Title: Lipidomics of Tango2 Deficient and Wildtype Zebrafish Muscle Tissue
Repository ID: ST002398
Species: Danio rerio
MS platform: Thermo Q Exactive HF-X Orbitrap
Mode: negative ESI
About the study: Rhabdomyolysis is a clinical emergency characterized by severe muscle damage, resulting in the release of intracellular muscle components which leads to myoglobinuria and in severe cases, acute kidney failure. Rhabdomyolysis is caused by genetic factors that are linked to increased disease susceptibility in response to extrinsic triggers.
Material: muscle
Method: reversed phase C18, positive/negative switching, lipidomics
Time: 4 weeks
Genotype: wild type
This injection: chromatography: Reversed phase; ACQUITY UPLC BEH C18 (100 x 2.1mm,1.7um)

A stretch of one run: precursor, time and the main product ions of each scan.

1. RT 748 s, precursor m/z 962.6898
# Mass | int
811.5457 | 25
701.9867 | 41
592.4317 | 26
573.4478 | 21
488.3789 | 21
367.3592 | 100
327.2325 | 65
203.0278 | 18
96.9595 | 26

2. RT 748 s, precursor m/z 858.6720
# Mass | int
798.6577 | 50
701.8417 | 22
632.5986 | 32
491.4770 | 15
314.9122 | 16
283.2640 | 27
196.8914 | 17
174.9534 | 14
168.0430 | 54
152.9957 | 21
119.0343 | 32
113.0236 | 19
101.0237 | 33
89.0233 | 88
78.9580 | 100
71.0129 | 53
60.9429 | 30

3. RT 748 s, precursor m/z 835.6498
# Mass | int
785.6578 | 39
755.4433 | 4
701.5870 | 6
420.2600 | 6
419.2611 | 9
284.2688 | 22
283.2653 | 61
281.2514 | 5
225.9376 | 5
186.1351 | 4
168.0428 | 73
152.9951 | 36
134.1031 | 4
78.9581 | 100
60.9444 | 11

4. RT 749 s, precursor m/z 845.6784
# Mass | int
785.6515 | 42
772.3397 | 6
701.3192 | 9
543.5525 | 6
434.9188 | 6
226.2066 | 6
168.0427 | 87
164.1154 | 6
138.9817 | 6
119.0332 | 8
101.0233 | 7
96.1202 | 6
89.0235 | 20
78.9581 | 100
71.0125 | 8
60.9431 | 17
59.9644 | 6
59.0127 | 26

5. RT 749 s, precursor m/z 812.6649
# Mass | int
812.6627 | 7
632.5988 | 18
281.2486 | 10
267.2321 | 8
215.0836 | 78
215.0576 | 19
179.0565 | 8
168.0425 | 19
119.0339 | 23
113.0235 | 19
101.0232 | 34
89.0235 | 75
87.9192 | 6
85.0286 | 7
78.9579 | 22
71.0130 | 34
60.9279 | 10
60.9250 | 9
59.0128 | 100

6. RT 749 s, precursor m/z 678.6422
# Mass | int
678.6448 | 43
642.6172 | 14
420.3857 | 70
408.3839 | 76
406.3698 | 37
390.3755 | 30
378.3742 | 11
365.3429 | 65
364.3578 | 39
281.2487 | 100
269.2507 | 25
267.2311 | 7
239.2397 | 12
170.9289 | 7
60.9448 | 11
60.9420 | 7

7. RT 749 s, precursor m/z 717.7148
# Mass | int
717.7150 | 100
702.8966 | 2
395.2901 | 2
255.2350 | 4
111.0634 | 1
78.9582 | 2
60.9414 | 3
60.9383 | 2
55.0613 | 1
52.0120 | 1

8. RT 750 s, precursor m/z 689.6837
# Mass | int
689.6840 | 100
573.2751 | 4
538.4364 | 3
439.8633 | 4
387.8358 | 4
297.1267 | 3
264.9646 | 3
168.1044 | 3
74.9551 | 3
60.9439 | 9

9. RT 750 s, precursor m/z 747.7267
# Mass | int
747.7251 | 100
729.7182 | 22
702.1359 | 5
685.7260 | 8
622.1580 | 3
597.8205 | 3
511.3081 | 3
419.2578 | 3
327.2333 | 4
284.2687 | 3
283.2650 | 37
255.2332 | 3
165.9005 | 3
152.9952 | 22
78.9582 | 17
60.9408 | 7

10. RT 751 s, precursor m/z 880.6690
# Mass | int
759.7313 | 23
702.5367 | 43
432.1090 | 17
410.3612 | 22
398.8965 | 26
315.9712 | 18
310.9019 | 18
281.2491 | 58
255.2336 | 44
162.8389 | 100
160.8421 | 24
143.0339 | 21
119.0343 | 43
113.0239 | 24
101.0233 | 34
89.0235 | 90
78.9580 | 32
74.9261 | 17
71.0130 | 34

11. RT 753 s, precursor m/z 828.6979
# Mass | int
590.4207 | 2
422.4021 | 3
365.3429 | 33
339.3286 | 4
337.3131 | 4
283.2657 | 3
281.2498 | 13
255.2333 | 100
224.0705 | 2
168.0430 | 5
119.0343 | 3
113.0235 | 4
101.0234 | 7
89.0235 | 15
78.9582 | 4
71.0129 | 8
60.9450 | 3
59.0128 | 17

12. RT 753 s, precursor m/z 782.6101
# Mass | int
782.6096 | 3
464.3163 | 4
446.3069 | 3
337.3117 | 3
335.2963 | 100
301.7080 | 3
160.8416 | 17
140.0111 | 4
112.9848 | 3
78.9581 | 7
60.9426 | 3

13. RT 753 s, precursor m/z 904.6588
# Mass | int
579.7841 | 5
393.3687 | 5
365.3428 | 40
303.2341 | 13
281.2491 | 100
215.0082 | 78
168.0426 | 5
78.9577 | 5

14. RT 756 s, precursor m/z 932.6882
# Mass | int
932.6905 | 100
702.1304 | 16
525.8549 | 8
178.9797 | 6
128.9860 | 6
96.9592 | 79

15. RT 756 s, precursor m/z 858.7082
# Mass | int
702.0454 | 5
701.9299 | 5
688.1374 | 4
438.3955 | 52
383.3554 | 5
337.3483 | 16
282.8625 | 4
184.9323 | 4
179.0557 | 5
168.0431 | 8
161.0445 | 4
152.9971 | 4
143.0347 | 5
119.0342 | 28
113.0236 | 22
101.0236 | 38
89.0234 | 100
85.0288 | 6
78.9583 | 11
71.0128 | 40
60.9462 | 8
60.9427 | 9

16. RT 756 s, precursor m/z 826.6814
# Mass | int
826.6866 | 17
788.1012 | 5
701.9269 | 9
646.6126 | 16
466.8777 | 6
301.7034 | 16
281.2505 | 7
280.2658 | 6
268.9870 | 5
220.9746 | 5
179.0555 | 7
170.0276 | 5
168.0426 | 24
119.0338 | 25
113.0236 | 15
101.0233 | 41
89.0235 | 90
78.9580 | 63
71.0128 | 43
60.9452 | 9
59.0128 | 100

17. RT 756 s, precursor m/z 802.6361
# Mass | int
339.3271 | 32
279.2329 | 2
255.2332 | 100
227.2024 | 4
168.0430 | 5
78.9581 | 7

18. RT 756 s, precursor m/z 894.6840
# Mass | int
702.3511 | 31
607.7045 | 16
513.1718 | 16
438.3971 | 60
349.2768 | 50
330.9796 | 16
301.7042 | 37
179.0552 | 20
161.0445 | 17
119.0342 | 44
113.0234 | 29
104.9938 | 15
101.0238 | 54
96.9595 | 16
89.0235 | 100
71.0129 | 45

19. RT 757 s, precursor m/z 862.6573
# Mass | int
700.9618 | 68
524.5317 | 39
259.9794 | 35
255.2336 | 47
213.0149 | 83
194.1469 | 37
102.9104 | 34
85.0943 | 38
66.9647 | 34
60.9438 | 100

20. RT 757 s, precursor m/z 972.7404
# Mass | int
810.6663 | 7
735.7565 | 7
702.4302 | 7
702.3056 | 12
648.6326 | 12
556.0974 | 6
392.3917 | 8
301.7114 | 8
195.0297 | 6
179.0559 | 17
161.0455 | 11
143.0345 | 13
131.0342 | 8
119.0339 | 26
113.0236 | 41
112.9847 | 16
101.0235 | 69
89.0235 | 100
87.0077 | 11
85.0285 | 16
73.0286 | 7
71.0128 | 54

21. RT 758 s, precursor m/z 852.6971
# Mass | int
702.1575 | 10
672.6334 | 18
444.7991 | 7
371.1318 | 7
363.3657 | 11
319.7819 | 7
282.7562 | 7
280.2670 | 9
255.2342 | 27
233.2565 | 7
168.0432 | 8
161.0458 | 7
159.0507 | 7
123.8296 | 6
119.0346 | 23
113.0240 | 17
101.0232 | 31
89.0234 | 100
78.9580 | 17
71.0127 | 46
60.9470 | 6
60.9436 | 18

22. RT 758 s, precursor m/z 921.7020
# Mass | int
701.3737 | 100
540.9296 | 93
432.4753 | 81
242.2438 | 83

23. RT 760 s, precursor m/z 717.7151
# Mass | int
717.7148 | 100
703.6694 | 4
703.5383 | 3
588.6863 | 2
570.9314 | 2
538.3019 | 2
289.1843 | 2
255.2334 | 6
78.9580 | 2
60.9441 | 3

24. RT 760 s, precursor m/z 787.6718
# Mass | int
702.1656 | 3
419.2561 | 2
283.2653 | 13
281.2491 | 6
168.0426 | 67
162.8385 | 2
152.9958 | 8
78.9581 | 100
60.9396 | 4

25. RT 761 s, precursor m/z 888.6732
# Mass | int
701.8345 | 13
541.7380 | 6
339.3260 | 35
281.2488 | 100
255.2354 | 6
253.2174 | 19
224.0689 | 6
103.1312 | 6
78.9580 | 7

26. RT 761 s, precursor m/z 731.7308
# Mass | int
731.7307 | 100
701.0054 | 3
235.0482 | 3
90.1206 | 2
84.0111 | 2
61.9872 | 2
60.9458 | 3
60.9428 | 3
57.0335 | 2

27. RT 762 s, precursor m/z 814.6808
# Mass | int
814.6881 | 8
701.8472 | 10
429.4624 | 7
323.3347 | 11
301.7046 | 26
283.2647 | 8
257.7612 | 7
246.7847 | 7
152.9949 | 13
119.0345 | 26
113.0237 | 21
101.0235 | 46
89.0234 | 85
85.0284 | 7
78.9583 | 20
71.0129 | 38
60.9455 | 16
59.0128 | 100

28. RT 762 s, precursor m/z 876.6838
# Mass | int
799.6602 | 3
701.7005 | 3
690.3660 | 2
168.0427 | 6
78.9580 | 7
61.9873 | 100
60.9440 | 4

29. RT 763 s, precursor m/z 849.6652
# Mass | int
799.6726 | 49
701.1980 | 7
168.0427 | 77
83.1191 | 4
78.9581 | 100
60.9449 | 11

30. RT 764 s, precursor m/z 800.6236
# Mass | int
702.6221 | 2
169.0463 | 6
168.0426 | 69
78.9581 | 100
60.9402 | 2

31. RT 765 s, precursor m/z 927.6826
# Mass | int
747.3796 | 5
702.3914 | 7
239.9683 | 4
181.9838 | 4
168.0430 | 9
112.9847 | 100
78.9583 | 11

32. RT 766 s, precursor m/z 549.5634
# Mass | int
549.5635 | 100
420.0700 | 1
405.3459 | 1
60.9459 | 2

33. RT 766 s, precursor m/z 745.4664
# Mass | int
745.4672 | 22
702.4814 | 4
475.2497 | 4
471.2523 | 4
301.7043 | 6
282.2527 | 9
281.2478 | 14
256.2365 | 4
255.2330 | 9
175.9204 | 9
159.8778 | 11
157.8623 | 13
149.9038 | 8
147.9249 | 4
142.8753 | 100
141.8673 | 22
125.8724 | 59
122.8935 | 4
103.9197 | 17
78.9578 | 3
61.9874 | 15
60.9401 | 6

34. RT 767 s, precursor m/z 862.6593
# Mass | int
852.5373 | 45
701.5722 | 92
416.2436 | 48
213.0145 | 93
60.9463 | 77
60.9430 | 100

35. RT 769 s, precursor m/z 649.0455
# Mass | int
649.0460 | 100
629.0395 | 3
580.0476 | 2
540.0468 | 1
521.0175 | 2
435.0226 | 21
392.3896 | 5
387.0258 | 3
367.0177 | 2
349.3479 | 1
347.0135 | 2
327.0066 | 1
263.2408 | 2
237.2223 | 1
213.0149 | 3
155.9518 | 1
140.9950 | 1
91.1091 | 1
60.9445 | 3

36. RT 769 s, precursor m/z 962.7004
# Mass | int
962.6959 | 100
950.4344 | 6
702.6143 | 14
669.4547 | 5
561.7262 | 6
301.7039 | 15
101.0237 | 7
96.9591 | 88

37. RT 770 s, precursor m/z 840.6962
# Mass | int
840.7083 | 14
701.4025 | 10
660.6266 | 14
369.9365 | 7
294.2793 | 9
283.2665 | 8
182.0451 | 7
168.0423 | 24
152.9958 | 10
119.0339 | 34
113.0234 | 21
101.0234 | 41
94.9563 | 6
89.0235 | 100
78.9580 | 42
71.0128 | 41
70.0314 | 7
60.9453 | 19
59.0129 | 96

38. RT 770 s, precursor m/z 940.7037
# Mass | int
880.6750 | 11
702.3515 | 19
395.3910 | 33
367.3604 | 24
305.2500 | 49
277.2181 | 100
140.9711 | 9
103.1351 | 8
78.9580 | 9

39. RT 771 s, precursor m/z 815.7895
# Mass | int
701.7161 | 20
416.1318 | 10
388.8790 | 12
353.3430 | 23
255.2332 | 57
169.0466 | 10
168.0427 | 61
152.9954 | 11
78.9581 | 100
60.9444 | 19

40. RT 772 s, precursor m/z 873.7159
# Mass | int
842.5376 | 6
813.6869 | 42
701.2725 | 12
697.5543 | 5
471.7936 | 6
453.4097 | 7
301.7077 | 14
168.0425 | 75
110.9053 | 5
89.0235 | 19
78.9581 | 80
71.0131 | 7
61.9874 | 100
60.9467 | 8
60.9435 | 13

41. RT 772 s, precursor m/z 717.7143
# Mass | int
717.7144 | 100
701.2351 | 5
515.7532 | 3
291.9527 | 4
255.2349 | 7
178.8463 | 4
60.9425 | 8
60.9395 | 4
56.9193 | 3

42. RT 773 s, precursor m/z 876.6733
# Mass | int
816.6420 | 11
353.3432 | 44
269.2489 | 8
262.0883 | 8
255.2331 | 100
241.2170 | 11
215.1730 | 15
215.1476 | 69
168.0434 | 8
141.0736 | 6
89.0237 | 8
78.9582 | 13
71.0129 | 8
61.9875 | 19
60.8995 | 17

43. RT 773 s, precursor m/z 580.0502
# Mass | int
580.0502 | 100
560.0439 | 2
559.0379 | 2
540.0266 | 1
491.0428 | 1
367.0357 | 10
348.6978 | 1
340.2659 | 1
139.9400 | 1
62.0255 | 1
60.9456 | 2

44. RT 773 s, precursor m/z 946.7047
# Mass | int
946.7020 | 100
702.1560 | 5
301.0706 | 3
299.2555 | 3
298.1748 | 3
271.8092 | 4
110.8676 | 3
96.9592 | 84
79.9561 | 5

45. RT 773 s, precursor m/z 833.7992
# Mass | int
815.7907 | 32
799.7919 | 12
759.7748 | 10
701.8453 | 13
423.8135 | 10
419.2606 | 13
283.2645 | 100
281.2486 | 16
269.0434 | 10
225.0692 | 9
160.8421 | 14
152.9951 | 50
87.0871 | 8
78.9582 | 29
60.9458 | 17
60.9429 | 12

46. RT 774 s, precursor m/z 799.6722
# Mass | int
799.6676 | 29
256.9691 | 3
169.9277 | 3
168.0426 | 65
78.9581 | 100
60.9449 | 8

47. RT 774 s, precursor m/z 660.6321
# Mass | int
660.6281 | 62
496.9998 | 13
418.4062 | 23
390.3745 | 100
347.3320 | 19
294.2821 | 21
277.2530 | 26
251.2382 | 32
156.8549 | 13
61.9185 | 11
60.9450 | 38

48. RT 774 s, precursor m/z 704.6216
# Mass | int
701.1772 | 77
172.8250 | 55
78.0000 | 47
60.9438 | 100

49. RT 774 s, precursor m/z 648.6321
# Mass | int
648.6328 | 45
629.0408 | 15
600.6096 | 13
580.0504 | 13
560.0243 | 8
539.0209 | 8
446.5124 | 7
435.0227 | 100
434.0270 | 22
406.3712 | 9
392.3913 | 18
390.3754 | 74
387.0226 | 12
365.3436 | 12
347.3338 | 15
347.0104 | 9
239.2380 | 15
213.0153 | 13
60.9461 | 15
60.9428 | 13

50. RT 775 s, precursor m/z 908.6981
# Mass | int
829.8716 | 43
702.1993 | 89
685.3145 | 38
541.6340 | 50
509.6868 | 48
196.9613 | 40
129.8837 | 42
89.0234 | 100
71.0128 | 42

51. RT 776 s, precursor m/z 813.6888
# Mass | int
813.6860 | 34
701.9422 | 3
406.9483 | 2
168.0427 | 70
78.9581 | 100
60.9445 | 4

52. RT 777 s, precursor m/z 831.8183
# Mass | int
831.8148 | 67
701.4257 | 20
596.7771 | 13
499.4834 | 11
329.3925 | 12
281.2505 | 15
168.0424 | 16
154.8740 | 11
105.1279 | 9
78.9581 | 24
60.9450 | 24
59.0128 | 100

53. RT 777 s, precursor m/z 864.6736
# Mass | int
701.6599 | 59
637.9652 | 37
633.8345 | 37
411.1963 | 38
393.1480 | 45
213.0155 | 69
60.9444 | 100

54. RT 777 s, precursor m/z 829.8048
# Mass | int
829.8046 | 71
785.8121 | 15
726.8333 | 6
701.6746 | 10
649.6404 | 7
602.0093 | 6
337.3508 | 6
281.2485 | 15
249.0609 | 6
119.0343 | 25
113.0235 | 20
101.0235 | 40
90.0273 | 6
89.0234 | 79
85.0285 | 5
78.9585 | 7
76.9086 | 5
71.0128 | 44
60.9409 | 12
59.0128 | 100

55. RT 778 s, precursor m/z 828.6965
# Mass | int
702.4182 | 7
664.8868 | 5
648.6319 | 8
581.3018 | 5
337.3489 | 11
289.1404 | 5
282.2837 | 6
281.2488 | 13
261.2091 | 5
119.0342 | 26
113.0236 | 19
104.1304 | 5
101.0236 | 34
89.0234 | 86
85.0285 | 6
71.0129 | 36
60.9449 | 16
59.0128 | 100

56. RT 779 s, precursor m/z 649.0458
# Mass | int
649.0464 | 100
629.0379 | 3
580.0505 | 2
521.0156 | 2
501.0187 | 1
435.0233 | 22
434.0252 | 1
403.4640 | 1
392.3884 | 1
387.0233 | 3
367.0216 | 2
347.0120 | 2
321.6758 | 1
286.2636 | 1
213.0145 | 2
212.2090 | 1
135.9134 | 1
135.0941 | 1
60.9445 | 3

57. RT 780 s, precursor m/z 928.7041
# Mass | int
702.6639 | 14
618.3069 | 10
518.7836 | 9
505.9579 | 9
400.3170 | 10
381.3745 | 29
281.2501 | 12
279.2331 | 100
69.8901 | 10

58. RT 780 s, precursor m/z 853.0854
# Mass | int
853.0956 | 60
284.3434 | 9
279.2345 | 13
277.2170 | 11
266.2355 | 8
253.9651 | 8
215.0422 | 34
215.0159 | 100
78.9581 | 17
60.9495 | 24
60.9461 | 9

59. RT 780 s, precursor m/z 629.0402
# Mass | int
629.0396 | 100
609.0292 | 2
520.0294 | 1
501.0105 | 1
481.0093 | 1
416.0259 | 1
254.9243 | 1
213.0136 | 1
71.0323 | 1
60.9463 | 4
60.9431 | 1

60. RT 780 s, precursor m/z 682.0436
# Mass | int
682.0433 | 51
650.0590 | 7
453.0341 | 100
389.8209 | 3
276.8110 | 3
242.7703 | 3
239.0114 | 8
229.0099 | 5
213.0141 | 40
197.8925 | 3
143.0109 | 20
92.9945 | 4
70.0991 | 3
60.9423 | 9
54.0834 | 3

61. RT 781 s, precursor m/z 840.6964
# Mass | int
840.7011 | 9
811.8500 | 9
702.1362 | 16
660.6328 | 11
546.5061 | 7
283.2689 | 9
281.2480 | 12
179.0558 | 9
119.0345 | 24
113.0238 | 20
101.0235 | 41
93.8576 | 7
89.0235 | 100
85.0285 | 8
78.9581 | 18
71.0128 | 31
60.9468 | 10
60.9437 | 7
59.0128 | 96

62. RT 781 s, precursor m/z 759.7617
# Mass | int
759.7609 | 100
701.2894 | 6
565.2457 | 4
484.2731 | 4
403.9891 | 3
353.3839 | 4
327.2275 | 4
269.3189 | 4
175.9195 | 5
157.8628 | 6
154.9983 | 3
149.9048 | 5
142.8754 | 50
141.8670 | 9
125.8725 | 28
105.8878 | 4
103.9192 | 9
78.9580 | 4
70.0356 | 4
62.0749 | 4
61.9874 | 25
60.9409 | 9

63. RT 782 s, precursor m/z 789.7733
# Mass | int
789.7730 | 100
771.7635 | 22
727.7709 | 7
702.5175 | 4
702.0689 | 7
420.2592 | 4
419.2625 | 4
327.2333 | 4
284.2696 | 16
283.2656 | 25
282.2542 | 8
281.2498 | 9
266.9959 | 3
255.2346 | 4
152.9951 | 17
78.9580 | 15
60.9457 | 8
